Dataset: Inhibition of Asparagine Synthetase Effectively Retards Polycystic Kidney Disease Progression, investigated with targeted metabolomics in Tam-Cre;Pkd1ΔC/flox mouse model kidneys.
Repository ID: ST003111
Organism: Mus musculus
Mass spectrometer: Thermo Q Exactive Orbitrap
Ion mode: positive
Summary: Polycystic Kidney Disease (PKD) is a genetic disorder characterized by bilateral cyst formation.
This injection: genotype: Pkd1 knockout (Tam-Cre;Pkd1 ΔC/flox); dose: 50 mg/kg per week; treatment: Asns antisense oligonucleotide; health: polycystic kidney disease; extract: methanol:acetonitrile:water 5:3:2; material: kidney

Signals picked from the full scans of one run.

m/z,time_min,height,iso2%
84.081,1.38,1.7e5,-
70.013,1.38,1.5e5,-
90.009,1.38,1.1e5,-
141.959,1.39,6.8e5,-
158.003,1.39,5.2e5,-
176.013,1.39,1.2e5,-
223.064,1.39,1.1e5,-
219.080,1.39,6.3e4,-
112.520,1.39,6.2e4,-
200.972,1.41,2.0e5,-
167.090,1.42,6.2e5,-
120.081,1.42,7.5e5,-
90.009,1.43,9.7e4,-
99.044,1.43,5.7e4,-
121.065,1.43,4.0e5,-
79.018,1.43,2.2e5,-
100.510,1.43,7.6e5,-
99.014,1.44,2.4e5,-
108.518,1.44,1.1e5,-
110.522,1.44,9.6e4,-
87.081,1.44,2.4e5,-
180.990,1.44,5.5e4,-
87.004,1.45,1.8e5,-
128.951,1.46,9.0e4,-
159.969,1.46,2.9e5,-
125.986,1.46,1.3e5,-
110.542,1.46,6.4e4,-
255.376,1.47,1.3e5,-
297.082,1.47,1.8e5,-
130.008,1.49,9.2e4,-
161.970,1.50,7.6e4,-
266.884,1.50,1.9e5,-
90.008,1.50,1.1e5,-
91.028,1.50,7.0e4,-
292.376,1.52,2.8e5,-
254.949,1.52,1.2e5,-
90.009,1.52,1.0e5,-
162.998,1.53,6.8e4,-
110.522,1.54,8.4e4,-
99.014,1.56,2.4e5,-
99.056,1.57,6.7e4,-
158.964,1.59,7.9e4,-
259.402,1.60,6.8e4,-
89.507,1.61,1.5e6,-
110.522,1.61,9.7e4,-
159.962,1.64,1.1e5,-
258.887,1.65,8.0e4,-
176.972,1.66,9.6e5,-
187.960,1.66,8.5e4,-
301.888,1.66,7.4e4,-
174.977,1.67,6.4e4,-
159.965,1.68,1.4e5,-
115.039,1.68,9.6e4,-
217.003,1.68,7.1e4,-
89.507,1.68,1.5e6,-
448.768,1.70,1.0e5,-
303.884,1.70,6.5e5,-
194.118,1.70,2.7e5,-
204.967,1.70,2.1e5,-
184.961,1.70,1.2e5,-
448.517,1.70,1.2e5,-
90.008,1.70,8.5e4,-
210.112,1.71,7.3e4,-
111.020,1.72,1.4e6,-
497.116,1.72,2.3e5,-
110.522,1.72,8.9e4,-
203.139,1.72,7.7e4,-
497.617,1.72,6.3e4,-
220.118,1.72,7.1e5,-
207.065,1.72,5.9e5,-
176.615,1.72,5.5e5,-
247.167,1.72,2.9e5,-
168.102,1.72,1.7e5,-
146.165,1.72,1.4e5,-
384.115,1.72,1.0e5,-
242.100,1.72,8.2e4,-
173.078,1.73,1.5e5,-
344.582,1.73,1.2e5,-
318.191,1.73,8.4e4,-
340.641,1.73,6.6e4,-
365.193,1.73,2.2e5,-
178.123,1.73,1.7e5,-
184.058,1.73,1.0e5,-
617.238,1.73,6.3e4,-
243.183,1.74,2.2e5,-
509.920,1.74,1.0e5,-
90.008,1.74,9.6e4,-
371.229,1.74,6.1e4,-
376.124,1.74,1.0e5,-
165.055,1.74,9.8e4,-
230.140,1.74,7.0e4,-
256.850,1.75,1.6e5,-
357.184,1.75,8.2e4,-
183.065,1.75,6.2e4,-
232.154,1.75,1.2e6,-
149.956,1.75,7.5e5,-
396.699,1.75,6.6e5,-
710.078,1.75,6.4e5,-
709.935,1.75,5.7e5,-
709.791,1.75,4.9e5,-
710.221,1.75,4.5e5,-
828.090,1.75,4.2e5,-
827.923,1.75,3.9e5,-
794.413,1.75,2.9e5,-
828.424,1.75,2.7e5,-
681.069,1.75,2.4e5,-
621.444,1.75,2.1e5,-
195.123,1.75,2.0e5,-
166.086,1.75,1.9e5,-
794.747,1.75,1.7e5,-
681.356,1.75,1.6e5,-
827.755,1.75,1.6e5,-
636.803,1.75,9.6e4,-
263.684,1.75,8.6e4,-
382.077,1.75,6.3e4,-
217.105,1.75,4.3e5,-
681.212,1.75,1.9e5,-
303.802,1.75,1.9e5,-
680.926,1.75,1.7e5,-
311.160,1.75,1.3e5,-
307.158,1.76,9.2e5,-
292.153,1.76,8.7e5,-
229.155,1.76,7.2e5,-
663.627,1.76,3.4e5,-
247.129,1.76,3.1e5,-
304.175,1.76,1.6e5,-
314.092,1.76,1.4e5,-
265.886,1.76,5.7e4,-
284.155,1.76,1.4e6,-
256.175,1.76,5.3e5,-
284.207,1.76,3.3e5,-
478.231,1.76,2.6e5,-
277.105,1.76,1.4e5,-
223.106,1.76,1.4e5,-
535.913,1.76,1.2e5,-
304.150,1.76,1.1e5,-
554.920,1.76,8.3e4,-
834.347,1.76,6.6e4,-
637.305,1.76,5.6e4,-
275.110,1.77,3.7e5,-
314.166,1.77,3.4e5,-
294.861,1.77,2.1e5,-
587.609,1.77,2.0e5,-
603.261,1.77,2.0e5,-
603.010,1.77,1.8e5,-
318.166,1.77,1.0e5,-
291.378,1.77,8.4e4,-
701.988,1.77,8.2e5,-
231.170,1.77,7.4e5,-
199.988,1.77,7.2e5,-
178.134,1.77,6.0e5,-
290.160,1.77,4.8e5,-
275.889,1.77,3.2e5,-
281.113,1.77,3.1e5,-
159.092,1.77,3.0e5,-
346.222,1.77,2.6e5,-
146.060,1.77,2.1e5,-
253.128,1.77,1.7e5,-
101.509,1.77,1.3e5,-
644.026,1.77,1.3e5,-
706.656,1.77,9.8e4,-
169.977,1.77,8.5e4,-
96.961,1.77,8.2e4,-
217.155,1.77,7.9e4,-
270.155,1.77,7.9e4,-
756.343,1.78,4.4e5,-
206.048,1.78,4.0e5,-
757.344,1.78,2.2e5,-
251.139,1.78,2.0e5,-
110.522,1.78,1.8e5,-
504.108,1.78,1.5e5,-
234.079,1.78,1.4e5,-
227.983,1.78,1.2e5,-
757.678,1.78,7.8e4,-
111.039,1.78,6.3e4,-
183.101,1.78,5.8e4,-
328.233,1.78,2.6e5,-
439.101,1.78,2.5e5,-
348.070,1.78,2.4e5,-
229.118,1.78,1.8e5,-
457.112,1.78,1.7e5,-
197.128,1.78,1.3e5,-
244.154,1.78,7.9e4,-
236.095,1.78,6.1e4,-
295.129,1.79,1.2e6,-
265.155,1.79,4.4e5,-
319.136,1.79,2.6e5,-
314.181,1.79,2.2e5,-
99.081,1.79,1.9e5,-
180.102,1.79,1.1e5,-
152.071,1.79,1.1e5,-
148.958,1.79,9.9e4,-
288.192,1.79,8.4e4,-
256.154,1.79,6.7e4,-
328.223,1.79,6.0e4,-
349.183,1.79,1.0e6,-
327.201,1.79,9.6e5,-
672.298,1.79,2.5e5,-
157.084,1.79,2.3e5,-
433.725,1.79,2.2e5,-
672.047,1.79,1.8e5,-
135.102,1.79,1.6e5,-
420.041,1.79,1.4e5,-
365.157,1.79,7.1e4,-
150.457,1.79,5.6e4,-
245.186,1.80,1.2e6,-
246.170,1.80,1.1e6,-
794.038,1.80,9.7e5,-
393.209,1.80,8.7e5,-
371.227,1.80,7.4e5,-
334.140,1.80,5.6e5,-
262.111,1.80,3.5e5,-
482.252,1.80,3.3e5,-
358.207,1.80,3.0e5,-
346.197,1.80,2.7e5,-
377.146,1.80,2.4e5,-
363.162,1.80,2.1e5,-
204.087,1.80,1.6e5,-
411.162,1.80,1.5e5,-
857.471,1.80,1.4e5,-
182.081,1.80,1.4e5,-
779.428,1.80,1.3e5,-
387.162,1.80,1.2e5,-
239.139,1.80,1.1e5,-
334.180,1.80,1.0e5,-
226.069,1.80,7.4e4,-
195.076,1.80,6.6e4,-
329.150,1.80,6.0e4,-
190.050,1.80,1.5e6,-
437.236,1.80,6.6e5,-
415.254,1.80,5.7e5,-
380.182,1.80,5.7e5,-
402.233,1.80,2.7e5,-
217.097,1.80,2.3e5,-
714.643,1.80,1.7e5,-
779.519,1.80,1.5e5,-
779.701,1.80,1.4e5,-
407.189,1.80,1.4e5,-
779.611,1.80,1.4e5,-
714.727,1.80,1.3e5,-
209.117,1.80,1.2e5,-
857.570,1.80,1.0e5,-
409.183,1.80,1.0e5,-
306.137,1.80,9.7e4,-
714.475,1.80,8.6e4,-
774.382,1.80,8.2e4,-
798.372,1.80,8.0e4,-
481.262,1.80,7.0e5,-
233.095,1.80,5.7e5,-
226.144,1.80,5.4e5,-
459.280,1.80,5.2e5,-
130.159,1.80,4.0e5,-
446.260,1.80,3.1e5,-
884.423,1.80,2.4e5,-
857.370,1.80,1.4e5,-
207.138,1.80,1.3e5,-
185.081,1.80,9.7e4,-
885.758,1.80,8.9e4,-
302.207,1.80,8.1e4,-
520.333,1.81,1.5e6,-
190.090,1.81,9.4e5,-
279.170,1.81,8.7e5,-
525.288,1.81,5.1e5,-
503.306,1.81,5.0e5,-
280.121,1.81,4.4e5,-
302.196,1.81,2.9e5,-
497.134,1.81,2.1e5,-
301.212,1.81,2.0e5,-
490.286,1.81,1.5e5,-
318.227,1.81,8.2e4,-
336.192,1.81,7.6e4,-
186.058,1.81,7.2e4,-
209.154,1.81,6.1e4,-
147.970,1.81,6.0e4,-
608.385,1.81,1.2e6,-
276.126,1.81,9.0e5,-
569.314,1.81,4.8e5,-
547.333,1.81,4.8e5,-
263.103,1.81,4.6e5,-
181.061,1.81,2.4e5,-
254.102,1.81,1.9e5,-
431.097,1.81,1.9e5,-
534.312,1.81,1.1e5,-
134.060,1.81,1.0e5,-
356.116,1.81,9.0e4,-
257.099,1.81,8.5e4,-
461.108,1.81,7.9e4,-
237.160,1.81,7.1e4,-
197.117,1.81,6.3e4,-
122.027,1.81,6.1e4,-
243.134,1.82,1.1e6,-
652.412,1.82,8.2e5,-
340.209,1.82,6.8e5,-
318.196,1.82,5.7e5,-
613.341,1.82,4.0e5,-
160.097,1.82,4.0e5,-
591.359,1.82,3.4e5,-
337.700,1.82,3.4e5,-
316.212,1.82,3.3e5,-
326.709,1.82,2.7e5,-
170.469,1.82,2.5e5,-
329.187,1.82,2.3e5,-
416.264,1.82,2.1e5,-
335.222,1.82,1.8e5,-
635.385,1.82,1.7e5,-
284.059,1.82,1.4e5,-
279.134,1.82,1.3e5,-
232.118,1.82,1.3e5,-
195.088,1.82,1.2e5,-
90.008,1.82,1.2e5,-
340.178,1.82,1.1e5,-
155.070,1.82,8.7e4,-
197.128,1.82,7.8e4,-
630.861,1.82,7.6e4,-
270.170,1.82,6.5e4,-
403.197,1.82,6.4e4,-
379.249,1.82,9.9e5,-
401.262,1.82,8.2e5,-
362.222,1.82,7.5e5,-
225.160,1.82,7.3e5,-
370.735,1.82,7.0e5,-
348.722,1.82,6.9e5,-
392.749,1.82,6.6e5,-
357.236,1.82,6.4e5,-
381.726,1.82,6.0e5,-
403.739,1.82,5.6e5,-
359.713,1.82,5.5e5,-
304.212,1.82,5.5e5,-
696.438,1.82,5.0e5,-
351.200,1.82,2.8e5,-
740.464,1.82,2.5e5,-
373.213,1.82,2.2e5,-
384.204,1.82,1.4e5,-
275.106,1.82,1.3e5,-
189.148,1.82,1.0e5,-
193.122,1.82,7.6e4,-
341.080,1.82,7.6e4,-
423.275,1.83,7.0e5,-
215.125,1.83,6.6e5,-
384.235,1.83,6.4e5,-
220.137,1.83,5.6e5,-
414.762,1.83,5.4e5,-
445.288,1.83,5.4e5,-
406.248,1.83,5.0e5,-
425.753,1.83,4.8e5,-
436.775,1.83,4.2e5,-
372.238,1.83,4.1e5,-
447.766,1.83,3.7e5,-
458.788,1.83,3.7e5,-
428.261,1.83,3.5e5,-
177.055,1.83,2.4e5,-
94.045,1.83,2.2e5,-
252.087,1.83,2.2e5,-
171.138,1.83,2.0e5,-
216.196,1.83,1.7e5,-
193.143,1.83,1.3e5,-
433.113,1.83,1.3e5,-
231.123,1.83,1.3e5,-
459.257,1.83,1.2e5,-
239.175,1.83,1.2e5,-
939.924,1.83,1.2e5,-
446.195,1.83,8.0e4,-
165.091,1.83,7.6e4,-
270.910,1.83,7.1e4,-
159.084,1.83,6.2e4,-
277.118,1.83,6.5e5,-
467.301,1.83,4.8e5,-
272.131,1.83,4.2e5,-
489.314,1.83,3.7e5,-
511.327,1.83,3.6e5,-
450.275,1.83,3.5e5,-
533.341,1.83,3.4e5,-
469.779,1.83,3.1e5,-
502.814,1.83,3.0e5,-
170.118,1.83,2.8e5,-
480.801,1.83,2.8e5,-
472.288,1.83,2.7e5,-
878.652,1.83,2.4e5,-
513.805,1.83,2.4e5,-
878.852,1.83,2.2e5,-
560.341,1.83,2.0e5,-
210.110,1.83,1.7e5,-
799.047,1.83,1.7e5,-
939.781,1.83,1.6e5,-
798.956,1.83,1.5e5,-
183.102,1.83,1.3e5,-
188.128,1.83,1.3e5,-
822.434,1.83,1.1e5,-
760.255,1.83,1.0e5,-
822.185,1.83,1.0e5,-
332.243,1.83,9.6e4,-
939.495,1.83,8.7e4,-
879.052,1.83,8.4e4,-
302.886,1.83,8.1e4,-
105.034,1.84,8.3e5,-
577.367,1.84,2.6e5,-
555.354,1.84,2.6e5,-
557.831,1.84,2.1e5,-
546.840,1.84,2.0e5,-
149.023,1.84,1.9e5,-
